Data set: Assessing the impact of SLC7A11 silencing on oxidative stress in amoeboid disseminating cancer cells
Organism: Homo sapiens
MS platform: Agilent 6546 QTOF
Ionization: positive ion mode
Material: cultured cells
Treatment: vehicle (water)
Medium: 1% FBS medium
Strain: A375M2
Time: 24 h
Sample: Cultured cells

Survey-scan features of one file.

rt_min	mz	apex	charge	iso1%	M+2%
11.69	299.108	4.2e5	1	15	2
11.69	313.114	2.2e5	1	19	3
11.69	118.064	1.7e5	-	-	-
11.69	130.064	7.8e4	1	11	-
11.69	335.096	7.8e4	-	-	-
11.69	103.053	5.6e4	1	11	-
11.69	374.106	4.4e4	-	-	-
11.69	117.056	4.2e4	-	-	-
11.99	427.094	2.2e5	1	22	11
12.06	353.220	1.3e5	1	30	-
12.17	245.127	2.9e6	1	16	2
12.17	313.113	1.4e6	1	18	3
12.17	119.072	4.8e5	1	9	-
12.17	291.132	4.4e5	1	18	3
12.17	118.064	1.6e5	-	-	-
12.17	335.095	7.4e4	1	18	-
12.17	103.053	4.4e4	-	-	-
12.44	399.197	4.3e4	1	27	-
12.51	229.139	7.1e4	1	13	-
12.51	318.139	4.1e4	1	19	-
12.54	367.235	2.0e5	1	29	-
12.54	190.084	4.7e4	-	-	-
13.52	346.256	5.6e4	1	22	-
13.57	269.134	4.8e4	1	15	-
13.59	328.160	2.4e5	1	20	3
13.66	357.085	1.5e5	1	20	5
13.66	160.041	6.2e4	1	9	-
13.66	176.069	5.2e4	1	10	-
13.69	507.147	4.3e4	1	26	-
13.71	485.166	5.2e4	1	27	9
13.74	493.013	4.5e4	1	17	23
13.78	398.129	6.1e4	1	22	-
13.83	333.248	4.0e4	1	27	-
14.48	242.283	4.5e4	1	18	-
14.56	648.223	3.5e5	1	32	9
14.56	608.231	8.6e4	1	39	10
14.56	626.242	7.9e4	1	31	9
14.56	664.197	4.7e4	1	33	-
14.58	643.268	4.2e4	1	36	9
14.68	523.176	8.2e4	1	30	7
